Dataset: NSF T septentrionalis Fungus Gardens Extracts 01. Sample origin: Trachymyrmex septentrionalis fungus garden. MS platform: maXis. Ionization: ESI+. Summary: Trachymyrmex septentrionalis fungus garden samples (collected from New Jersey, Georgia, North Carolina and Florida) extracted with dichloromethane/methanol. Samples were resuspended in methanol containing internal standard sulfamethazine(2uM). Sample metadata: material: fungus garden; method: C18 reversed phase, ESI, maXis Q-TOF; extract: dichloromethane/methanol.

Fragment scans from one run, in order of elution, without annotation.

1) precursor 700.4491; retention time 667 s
Big peaks [20-100%]: 684.4208; 683.4211; 605.3818; 592.4283; 579.3611; 558.2838; 557.2817; 462.2815; 453.2220; 434.2923; 432.1374; 322.1649; 304.1534; 286.1407

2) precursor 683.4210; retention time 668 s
Big peaks [20-100%]: 683.4243; 606.3914; 605.3691; 579.3610; 558.2787; 557.2916; 551.3299; 480.2432; 479.2381; 454.2221; 453.2183; 439.2144; 353.0919; 327.0780

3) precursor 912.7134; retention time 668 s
Small peaks [0-5%]: 764.7548; 372.1438; 223.1656 | Mid-size peaks [5-20%]: 912.7031; 910.7587; 909.7106; 822.6325; 779.6039; 377.2486; 333.2810; 291.2618; 289.2501 | Big peaks [20-100%]: 308.2680; 307.2643

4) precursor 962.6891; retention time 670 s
Mid-size peaks [5-20%]: 904.7200; 889.7084; 695.4777; 234.1970 | Big peaks [20-100%]: 962.6971; 960.6689; 960.6266; 959.6516; 903.7374; 902.7274; 901.7337; 735.4974; 507.3273; 408.1689

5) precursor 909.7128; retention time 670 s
Mid-size peaks [5-20%]: 907.6481; 892.6977; 891.7015; 822.6244; 821.6232; 785.6430; 769.6152; 656.4960; 606.4448; 563.4650; 319.2518; 278.2134; 261.2215 | Big peaks [20-100%]: 307.2631

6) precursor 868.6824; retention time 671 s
Small peaks [0-5%]: 412.2296; 395.2367; 394.2159 | Mid-size peaks [5-20%]: 575.2784; 533.2540; 519.3533; 309.2678; 308.2676 | Big peaks [20-100%]: 594.2880; 593.2749; 592.2689; 307.2625

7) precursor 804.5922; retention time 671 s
Small peaks [0-5%]: 802.5931; 692.4678; 557.2574; 454.1540; 453.2245; 309.2704; 293.1022; 262.2384; 205.1924; 204.0887 | Mid-size peaks [5-20%]: 744.5622; 683.4148; 636.8927 | Big peaks [20-100%]: 804.5917

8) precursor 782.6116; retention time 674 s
Mid-size peaks [5-20%]: 723.4966; 535.1432; 525.8358; 520.3895; 498.3408; 356.1540; 340.2120; 228.0821; 184.0729 | Big peaks [20-100%]: 499.3413; 481.3431; 480.3336; 368.2052; 350.2003

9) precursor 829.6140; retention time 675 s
Small peaks [0-5%]: 772.5767; 770.6546; 668.1359; 667.2947; 355.2331; 349.1956; 257.1953; 217.1042; 213.1570; 193.1069 | Mid-size peaks [5-20%]: 730.6953; 547.3802; 307.2626 | Big peaks [20-100%]: 829.6172

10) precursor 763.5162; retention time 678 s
Mid-size peaks [5-20%]: 761.6492; 664.4575; 540.5250; 501.3794; 352.1899; 295.1931 | Big peaks [20-100%]: 666.3214; 665.3181; 664.3144; 608.4023; 607.4027; 552.3415; 551.3237; 495.2656

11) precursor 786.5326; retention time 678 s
Mid-size peaks [5-20%]: 665.4472; 664.4628; 609.3964 | Big peaks [20-100%]: 663.4522; 608.3942; 607.3901; 552.3300; 551.3286; 496.2680; 495.2660

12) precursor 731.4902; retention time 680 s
Mid-size peaks [5-20%]: 729.7092; 727.9789; 692.4085; 691.9052; 689.4425; 664.3083; 647.4164; 608.3915; 552.3182 | Big peaks [20-100%]: 688.4448; 687.4382; 686.4373; 607.3909; 551.3290

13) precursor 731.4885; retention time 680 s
Mid-size peaks [5-20%]: 729.6685; 720.3643; 688.4548; 664.4568; 663.4550; 648.4368; 647.4259; 495.2757; 234.1873; 217.1115; 198.0979 | Big peaks [20-100%]: 687.4392; 686.4407; 551.3195

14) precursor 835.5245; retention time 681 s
Mid-size peaks [5-20%]: 431.0872; 301.0587; 300.0693; 285.0122 | Big peaks [20-100%]: 429.0908; 373.0807; 361.0240; 359.0275; 357.0707; 356.0711; 355.0695; 299.0594; 223.0665; 173.0766

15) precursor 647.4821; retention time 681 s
Mid-size peaks [5-20%]: 297.1783; 173.1333 | Big peaks [20-100%]: 645.5576; 263.1043; 252.1119; 251.1070; 239.1086; 233.1032; 227.1057; 225.0900; 188.0799; 187.0731; 184.0805; 183.0815

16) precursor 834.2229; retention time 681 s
Mid-size peaks [5-20%]: 372.1044; 360.0303; 225.0474; 223.0629 | Big peaks [20-100%]: 429.0834; 359.0304; 357.0720; 356.0708; 355.0693; 300.0551; 299.0624; 285.0077; 281.0516; 239.0938

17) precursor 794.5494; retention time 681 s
Mid-size peaks [5-20%]: 664.4903; 587.3990; 542.2999; 422.2489; 300.0861; 283.2555 | Big peaks [20-100%]: 663.4398; 608.4034; 607.3907; 552.3323; 551.3315; 496.2666; 495.2735; 222.1876

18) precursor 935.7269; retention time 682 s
Mid-size peaks [5-20%]: 932.6838; 919.7797; 918.7367; 879.7382; 873.6528; 849.6320; 848.6470; 766.6088; 597.4830 | Big peaks [20-100%]: 935.7305; 917.7234; 878.7310; 877.7304; 847.6385

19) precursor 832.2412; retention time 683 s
Mid-size peaks [5-20%]: 418.9969; 415.0360; 285.0067; 281.0551; 225.0385 | Big peaks [20-100%]: 829.6160; 429.0887; 360.0270; 359.0266; 357.0696; 356.0670; 355.0680; 299.0629; 239.0974

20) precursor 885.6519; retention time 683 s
Small peaks [0-5%]: 755.5801; 579.2896; 398.3764; 351.1548; 337.1570; 226.0661 | Mid-size peaks [5-20%]: 609.2614; 608.2640; 599.5051; 548.2471; 547.2393; 339.1035 | Big peaks [20-100%]: 885.6527; 607.2585

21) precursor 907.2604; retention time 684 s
Big peaks [20-100%]: 905.6385; 904.6081; 904.5745; 903.5676; 625.2563; 607.2526; 430.0876; 429.0882; 359.0314; 357.0768; 356.0660; 355.0725; 299.0604; 239.0974

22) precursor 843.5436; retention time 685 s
Mid-size peaks [5-20%]: 843.5354; 710.4545; 649.3905; 549.3908; 522.2564; 521.2662; 504.2491; 438.2715; 431.1754; 341.1459; 302.0593 | Big peaks [20-100%]: 566.2465; 565.2429; 503.2444

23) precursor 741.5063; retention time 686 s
Small peaks [0-5%]: 739.4686; 737.7656; 685.3602; 684.3837; 615.3862; 607.2318; 577.5772; 445.3427; 391.2736; 356.0334; 260.0684; 259.2498; 219.1533 | Big peaks [20-100%]: 741.5097

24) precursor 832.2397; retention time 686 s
Mid-size peaks [5-20%]: 429.0862; 416.0332; 357.0670; 341.0160; 301.0623; 300.0624; 281.0505; 225.0443 | Big peaks [20-100%]: 415.0365; 359.0292; 356.0698; 355.0702; 299.0620; 239.0948

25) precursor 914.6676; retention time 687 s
Mid-size peaks [5-20%]: 911.6920; 814.5910; 639.2833; 636.2897; 634.2858; 575.2538; 504.2594; 359.0703; 328.1734; 309.1068; 305.0999 | Big peaks [20-100%]: 914.6650; 912.6603; 635.2832

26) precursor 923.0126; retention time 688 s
Mid-size peaks [5-20%]: 918.6431; 881.5781; 866.5310; 821.5357; 801.5548; 560.2311; 525.2301; 521.2730; 321.0931 | Big peaks [20-100%]: 923.0101; 920.6553; 919.6470; 800.5510; 799.5560

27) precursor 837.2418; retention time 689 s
Big peaks [20-100%]: 416.0361; 415.0340; 359.0273; 358.0652; 357.0685; 356.0722; 355.0700; 300.0676; 299.0623; 285.0092; 281.0507; 240.0940; 239.0919; 225.0403

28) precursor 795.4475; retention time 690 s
Mid-size peaks [5-20%]: 793.5380; 793.4977; 775.4625; 732.6648; 713.5295; 706.6288; 607.3851; 467.3685; 448.5416; 350.2029; 271.1758; 223.0936; 215.1914 | Big peaks [20-100%]: 795.4519

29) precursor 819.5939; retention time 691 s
Small peaks [0-5%]: 761.6570; 663.5549; 662.5308; 660.5144; 590.4709 | Mid-size peaks [5-20%]: 707.5288; 707.4554; 706.5234; 648.3922; 548.3861; 279.1613; 277.0652 | Big peaks [20-100%]: 819.5944; 817.5814

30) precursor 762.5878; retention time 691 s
Mid-size peaks [5-20%]: 760.5643; 707.6418; 706.6512; 650.4641; 608.4836; 607.4755; 604.4534; 494.3475; 448.3444; 351.2575; 288.1360; 217.1218 | Big peaks [20-100%]: 762.5878; 606.4726

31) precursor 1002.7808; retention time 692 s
Mid-size peaks [5-20%]: 1002.7830; 1000.7051; 999.7075; 877.7104; 431.0783; 371.1038; 357.0618; 356.0757; 355.0676; 291.2692 | Big peaks [20-100%]: 310.2817; 309.2781; 308.2661; 307.2627

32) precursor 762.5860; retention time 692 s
Mid-size peaks [5-20%]: 759.5560; 707.6304; 706.6318; 604.4722; 494.3466; 465.3582; 449.3651; 349.1632; 288.1257; 248.2478; 209.1146 | Big peaks [20-100%]: 762.5869; 650.4620; 606.4721

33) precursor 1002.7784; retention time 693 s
Mid-size peaks [5-20%]: 1000.7457; 945.6462; 878.7228; 428.2533; 355.0750; 337.1288; 310.2814; 291.2161; 278.1476 | Big peaks [20-100%]: 1002.7659; 1000.6909; 309.2794; 308.2648; 307.2640

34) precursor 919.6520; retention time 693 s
Mid-size peaks [5-20%]: 917.6279; 916.6656; 860.6269; 859.6266; 857.6043; 747.5180; 504.2570; 449.2091; 448.1906; 312.1156; 311.1101; 293.1044 | Big peaks [20-100%]: 919.6436; 915.6729

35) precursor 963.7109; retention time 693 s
Mid-size peaks [5-20%]: 961.6772; 960.2295; 907.5401; 905.7610; 904.7388; 903.7474; 902.7349; 901.7109; 360.1446; 310.2817; 307.2644 | Big peaks [20-100%]: 963.7088; 309.2795; 308.2628

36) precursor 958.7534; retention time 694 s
Small peaks [0-5%]: 353.3042 | Mid-size peaks [5-20%]: 958.7591; 903.7567; 901.7262; 310.2819; 308.2646 | Big peaks [20-100%]: 309.2776; 307.2614

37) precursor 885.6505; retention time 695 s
Small peaks [0-5%]: 547.2260; 308.2737 | Mid-size peaks [5-20%]: 611.2639; 610.2648; 608.2516; 607.2540; 592.2567; 549.2570; 309.2776; 307.2639; 283.2686 | Big peaks [20-100%]: 885.6485; 609.2654; 591.2598

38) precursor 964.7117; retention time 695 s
Small peaks [0-5%]: 962.6914; 961.6999; 902.7311; 901.7177; 688.4371; 311.2810 | Mid-size peaks [5-20%]: 905.7468; 904.7592; 903.7391; 310.2893; 309.2773; 308.2647; 307.2636 | Big peaks [20-100%]: 964.7130

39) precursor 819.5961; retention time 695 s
Small peaks [0-5%]: 778.1915; 496.3292; 352.1415; 186.1241 | Mid-size peaks [5-20%]: 817.5903; 706.5167; 663.5300; 662.5253; 532.3983; 464.2673; 283.2570; 277.1519; 255.2268 | Big peaks [20-100%]: 819.5944

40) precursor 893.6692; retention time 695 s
Mid-size peaks [5-20%]: 785.6590; 672.4210; 614.2520; 613.2296; 593.4166; 591.2554; 538.2236; 537.2296; 437.2996; 360.0298; 308.2681; 284.2623; 283.2642 | Big peaks [20-100%]: 893.6694

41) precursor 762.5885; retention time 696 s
Small peaks [0-5%]: 607.4747 | Mid-size peaks [5-20%]: 707.6300; 651.4600; 604.4466; 494.3434; 492.3330; 449.3359; 448.3390; 336.2152; 259.1644 | Big peaks [20-100%]: 762.5884; 706.6263; 650.4688; 606.4717

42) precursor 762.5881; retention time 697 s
Small peaks [0-5%]: 607.4786; 604.4564; 538.3455; 493.3303; 492.3262; 449.3669; 393.2859; 392.2787 | Mid-size peaks [5-20%]: 706.6417; 651.4669; 650.4645; 606.4784; 494.3483 | Big peaks [20-100%]: 762.5871

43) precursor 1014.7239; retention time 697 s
Small peaks [0-5%]: 955.7116; 903.7413; 877.7274; 621.4335; 425.1988; 408.1880; 407.1910; 326.1824; 186.1236 | Mid-size peaks [5-20%]: 1012.7078; 1011.6589; 599.2339; 406.1888 | Big peaks [20-100%]: 1014.7276

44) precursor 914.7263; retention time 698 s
Small peaks [0-5%]: 351.2871; 289.2534; 265.1056 | Mid-size peaks [5-20%]: 914.7328; 910.5630; 858.6500; 311.1132; 309.0963; 308.2654; 293.1709; 293.1051 | Big peaks [20-100%]: 310.2826; 309.2785; 307.2614

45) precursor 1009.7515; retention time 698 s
Mid-size peaks [5-20%]: 1009.7374; 1006.7012; 1005.6804; 897.6528; 892.5714; 649.4648; 431.2119; 424.1872; 407.1889; 389.1775; 388.1761; 371.2131 | Big peaks [20-100%]: 1007.7362; 406.1829

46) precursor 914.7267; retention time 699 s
Small peaks [0-5%]: 632.2529; 309.0940 | Mid-size peaks [5-20%]: 914.7188; 311.1151; 310.2809; 293.1729 | Big peaks [20-100%]: 309.2785; 308.2678; 307.2625

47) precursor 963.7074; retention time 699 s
Mid-size peaks [5-20%]: 909.5438; 906.7252; 905.7370; 902.7220; 901.7267; 689.4802; 685.4562; 631.2571; 309.2808; 307.2674 | Big peaks [20-100%]: 963.7050; 904.7443; 903.7399; 308.2631

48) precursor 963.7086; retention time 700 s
Mid-size peaks [5-20%]: 961.7087; 959.6630; 909.5479; 905.7560; 904.7401; 901.7331; 631.2512; 442.3593; 310.2821 | Big peaks [20-100%]: 963.7077; 903.7448; 309.2781; 308.2657; 307.2701

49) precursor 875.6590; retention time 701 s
Small peaks [0-5%]: 873.7222; 873.6486; 872.5405; 871.5541; 594.2874; 593.2940; 593.2667; 534.2622; 308.2663; 307.2657 | Mid-size peaks [5-20%]: 872.6058; 310.2795; 309.2720 | Big peaks [20-100%]: 875.6575

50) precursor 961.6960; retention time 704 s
Mid-size peaks [5-20%]: 960.1162; 959.6788; 944.6603; 905.7360; 739.4763; 655.5125; 602.5096; 601.5340; 427.3527; 321.2024 | Big peaks [20-100%]: 904.7402; 903.7402; 901.7294; 309.2750

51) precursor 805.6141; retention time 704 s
Small peaks [0-5%]: 185.0975 | Mid-size peaks [5-20%]: 803.7211; 788.5037; 710.4515; 684.4371; 624.9930; 579.3489; 557.2750; 308.2675; 284.2617; 276.0745 | Big peaks [20-100%]: 805.6164; 787.4865; 683.4258

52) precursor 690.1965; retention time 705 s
Big peaks [20-100%]: 432.0875; 431.0891; 362.0251; 361.0269; 360.0313; 359.0670; 359.0293; 358.0658; 357.0702; 356.0707; 344.0221; 343.0124; 342.0195; 241.0898

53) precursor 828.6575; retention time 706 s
Mid-size peaks [5-20%]: 826.6263; 787.5060; 771.5665; 445.1493; 397.2193; 391.2826; 365.1534; 310.2863; 219.0651 | Big peaks [20-100%]: 309.2788; 307.2621; 286.1015; 285.0986; 267.0839

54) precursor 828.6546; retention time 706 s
Mid-size peaks [5-20%]: 353.3047; 311.2945; 310.2830; 308.2644; 289.2610; 286.0983; 283.0697; 265.0699; 261.0799; 249.0803 | Big peaks [20-100%]: 309.2787; 307.2614; 285.0965; 267.0901

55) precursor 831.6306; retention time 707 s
Small peaks [0-5%]: 773.5846; 722.4903; 310.2801; 309.2820; 308.2703; 307.2639; 286.0987; 283.0836; 268.0914; 257.1001; 222.0806 | Mid-size peaks [5-20%]: 285.0964; 267.0880 | Big peaks [20-100%]: 831.6309

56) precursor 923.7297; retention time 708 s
Mid-size peaks [5-20%]: 921.7234; 921.6649; 920.6810; 919.6693; 378.1581; 363.1664; 360.1441; 334.1670; 288.1645 | Big peaks [20-100%]: 922.0071; 380.1681; 362.1597

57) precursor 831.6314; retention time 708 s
Small peaks [0-5%]: 774.5856; 773.5936; 722.4852; 716.5605; 549.2484; 310.2748; 309.2730; 308.2667; 307.2650; 286.1051; 239.0957 | Mid-size peaks [5-20%]: 285.0959; 267.0878 | Big peaks [20-100%]: 831.6302

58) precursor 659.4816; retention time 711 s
Mid-size peaks [5-20%]: 657.7060; 656.6763; 594.5056; 592.5032; 591.6722; 581.5665; 558.4767; 360.2980; 309.2749; 297.0910; 284.2691; 173.1290; 173.0590 | Big peaks [20-100%]: 591.4941

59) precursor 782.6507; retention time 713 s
Mid-size peaks [5-20%]: 780.5829; 779.6160; 778.5970; 516.8235; 506.3296; 438.2898; 418.2494; 308.2658; 223.0674; 184.0788; 176.1572 | Big peaks [20-100%]: 310.2789; 309.2798; 307.2649

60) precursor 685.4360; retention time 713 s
Mid-size peaks [5-20%]: 682.3740; 617.5645; 539.4411; 514.4764; 505.3589; 505.3191; 409.7720; 401.9758; 389.2462; 361.0236; 355.0706; 313.1646 | Big peaks [20-100%]: 685.4377; 359.0287

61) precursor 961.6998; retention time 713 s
Mid-size peaks [5-20%]: 959.7301; 958.9863; 957.6475; 906.7322; 905.7501; 902.7355; 623.5057; 602.5275; 575.3906; 447.1723; 423.1894; 342.9769 | Big peaks [20-100%]: 904.7451; 903.7443

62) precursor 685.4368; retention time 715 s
Mid-size peaks [5-20%]: 683.5472; 666.6465; 617.5711; 554.3766; 545.4475; 505.3383; 429.0822; 400.9744; 355.0667; 342.0267; 341.0263; 301.0607; 285.0055 | Big peaks [20-100%]: 685.4440

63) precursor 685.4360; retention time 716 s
Mid-size peaks [5-20%]: 682.6271; 563.4841; 553.3176; 520.4327; 477.0005; 418.9878; 344.0264; 285.0134; 239.0928 | Big peaks [20-100%]: 685.4376; 662.4518; 359.0299; 356.0629; 355.0701

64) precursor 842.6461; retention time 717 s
Small peaks [0-5%]: 841.0341; 828.5756; 785.5786; 393.1864; 392.1454; 357.2245; 352.2355; 285.1966; 281.1021; 246.1444; 236.1518 | Mid-size peaks [5-20%]: 730.5327 | Big peaks [20-100%]: 842.6469; 840.6332

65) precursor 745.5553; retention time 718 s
Mid-size peaks [5-20%]: 742.6707; 742.6040; 686.4356; 634.4380; 633.4540; 608.3004; 508.5146; 364.3487; 309.2754; 295.1588; 243.2100; 239.0571 | Big peaks [20-100%]: 745.5599; 743.5818

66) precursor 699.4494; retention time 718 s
Mid-size peaks [5-20%]: 696.7690; 621.4072; 613.5659; 598.4789; 576.5285; 572.2567; 539.3188; 537.3143; 311.2904; 299.0656; 295.2082; 281.1534; 245.1289 | Big peaks [20-100%]: 699.4463

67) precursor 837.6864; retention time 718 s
Big peaks [20-100%]: 835.6477; 833.6141; 787.8335; 728.5073; 337.1427; 336.1433; 335.1310; 334.1286; 317.1219; 308.1440; 290.1320; 258.0788; 246.1487; 244.1365

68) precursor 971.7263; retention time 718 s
Mid-size peaks [5-20%]: 969.7666; 969.6200; 951.7173; 910.5300; 892.0721; 673.4877; 655.4915; 491.3925; 418.2709; 174.1306 | Big peaks [20-100%]: 968.1780; 905.7604; 904.7365; 903.7455

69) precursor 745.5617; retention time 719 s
Small peaks [0-5%]: 635.4479; 584.9256; 521.3097; 325.1939; 258.0709; 241.0697; 239.0514; 195.0076; 189.1212 | Mid-size peaks [5-20%]: 743.5170; 634.4389; 633.4387 | Big peaks [20-100%]: 745.5602; 743.5740

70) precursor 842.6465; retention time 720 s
Small peaks [0-5%]: 840.7428; 674.5580; 527.4739; 351.2099; 336.1412; 292.1550; 290.1360; 281.1086; 279.0845; 245.1304; 168.0033 | Mid-size peaks [5-20%]: 840.6361; 730.5293 | Big peaks [20-100%]: 842.6472

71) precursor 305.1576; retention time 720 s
Mid-size peaks [5-20%]: 289.1660; 261.0787; 231.1064; 199.1187 | Big peaks [20-100%]: 305.1567

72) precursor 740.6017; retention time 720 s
Small peaks [0-5%]: 699.4631; 259.0779; 238.1522 | Mid-size peaks [5-20%]: 737.6115; 700.4481; 633.4419; 309.2762; 307.2596; 257.0673; 240.0573; 223.0661; 195.0647 | Big peaks [20-100%]: 239.0546; 221.0448

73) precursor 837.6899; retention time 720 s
Mid-size peaks [5-20%]: 730.5144; 554.2822; 536.4086; 319.1406; 318.1393; 316.1838; 292.1527; 291.1357; 245.1318; 244.1416 | Big peaks [20-100%]: 337.1476; 336.1410; 290.1365; 246.1482

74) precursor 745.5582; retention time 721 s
Small peaks [0-5%]: 635.4415; 634.4388; 521.3142; 430.2796; 409.1841; 334.2667; 321.2419; 257.0666; 240.0519; 221.0505; 193.0558 | Mid-size peaks [5-20%]: 743.5795; 633.4325 | Big peaks [20-100%]: 745.5605

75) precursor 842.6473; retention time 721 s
Small peaks [0-5%]: 841.0103; 787.5911; 734.4999; 731.5225; 730.5161; 729.5086; 393.2222; 337.1494; 322.2137; 292.1454; 281.1048; 279.0905 | Mid-size peaks [5-20%]: 840.6387 | Big peaks [20-100%]: 842.6478

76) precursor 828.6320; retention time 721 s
Small peaks [0-5%]: 826.4987; 825.5295; 576.4225; 566.4694; 481.3256; 480.3300; 378.2707; 351.1952; 254.1444; 195.1359 | Mid-size peaks [5-20%]: 716.5137; 392.2852 | Big peaks [20-100%]: 828.6310; 391.2823

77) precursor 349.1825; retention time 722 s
Mid-size peaks [5-20%]: 347.2273; 290.1873; 283.1603; 264.1605; 257.0935; 226.1290; 213.1177 | Big peaks [20-100%]: 349.1844

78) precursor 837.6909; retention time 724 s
Mid-size peaks [5-20%]: 836.0745; 728.4998; 482.3062; 334.1246; 318.1368; 316.1136; 291.1481; 274.1447; 247.1556; 246.1488; 245.1348 | Big peaks [20-100%]: 337.1475; 336.1441; 290.1387

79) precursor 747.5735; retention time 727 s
Small peaks [0-5%]: 636.4438; 552.5038; 195.0022; 184.0735 | Mid-size peaks [5-20%]: 745.4907; 635.4512; 633.4211; 606.5424; 604.5504; 603.5443; 551.5029 | Big peaks [20-100%]: 747.5734; 745.5566; 605.5500

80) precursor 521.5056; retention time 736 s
Mid-size peaks [5-20%]: 480.4916; 433.9292; 424.7489; 330.9677 | Big peaks [20-100%]: 507.4936; 451.4843; 442.4900; 433.4854; 424.4758; 395.4828; 390.3864; 368.9707; 357.3753; 322.8735

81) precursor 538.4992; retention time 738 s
Big peaks [20-100%]: 462.9814; 451.2061; 442.4706; 433.4778; 433.2273; 424.4780; 423.8061; 417.8833; 404.9533; 399.2491; 396.2688; 370.9722; 369.8665; 214.9166

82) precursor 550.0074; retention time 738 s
Big peaks [20-100%]: 543.9692; 490.2036; 470.7106; 455.9652; 441.9684; 431.4949; 424.4792; 411.4982; 409.7734; 408.3381; 393.3105; 367.4553; 339.9578; 232.9262

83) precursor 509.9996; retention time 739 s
Big peaks [20-100%]: 451.4951; 451.4490; 442.4815; 433.9873; 424.4703; 419.2281; 418.7409; 408.2379; 397.2883; 395.4874; 386.4764; 381.7271; 320.8392; 312.9686

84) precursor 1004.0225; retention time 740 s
Mid-size peaks [5-20%]: 837.0797; 830.0698; 812.2009; 799.5602; 704.5443; 589.3574; 494.3138; 474.3350; 307.9385; 248.8958; 233.0557; 204.9037 | Big peaks [20-100%]: 943.9924; 262.9291

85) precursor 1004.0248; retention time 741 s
Mid-size peaks [5-20%]: 1001.9445; 999.7466; 983.8630; 944.0916; 943.7382; 923.0534; 849.6559; 801.4011; 438.7309; 358.9269; 308.9579; 214.9448 | Big peaks [20-100%]: 944.9963; 943.9880

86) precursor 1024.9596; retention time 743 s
Mid-size peaks [5-20%]: 1024.9727; 1013.9800; 1012.9345; 1006.9752; 1006.9251; 1005.9618; 985.9369; 923.0071 | Big peaks [20-100%]: 1011.9215; 1003.9333; 1002.9391; 1001.9500; 983.9323; 922.0120

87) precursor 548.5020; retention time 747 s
Big peaks [20-100%]: 545.9578; 543.9594; 527.9924; 492.7009; 468.7534; 455.9374; 453.9535; 433.9402; 424.4728; 415.4826; 371.3804; 344.2806; 330.9622; 253.9355

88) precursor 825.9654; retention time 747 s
Mid-size peaks [5-20%]: 822.0195; 792.9848; 755.9115; 701.6559; 656.7251; 615.1920; 602.8556; 567.6718; 567.3396; 543.9750; 512.8116; 455.8586; 314.3897 | Big peaks [20-100%]: 825.9672

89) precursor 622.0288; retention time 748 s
Mid-size peaks [5-20%]: 605.6830; 519.6982; 478.0015; 458.3968; 439.7596; 423.7704; 413.9789; 407.8278; 325.1780 | Big peaks [20-100%]: 622.0244; 540.0150; 487.3174; 411.9660; 357.0983

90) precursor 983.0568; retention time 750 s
Mid-size peaks [5-20%]: 863.9344; 834.8093; 830.5994; 815.9893; 815.0190; 672.1686; 603.7845 | Big peaks [20-100%]: 944.9821; 943.9785; 923.0091; 922.0073; 548.6993; 482.3163; 454.4866

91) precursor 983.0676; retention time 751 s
Mid-size peaks [5-20%]: 971.4839; 943.9941; 853.9268; 613.6620; 546.8851; 532.9093; 526.5159; 502.7099; 455.9435; 450.0551; 383.7641 | Big peaks [20-100%]: 923.0516; 923.0090; 922.0158
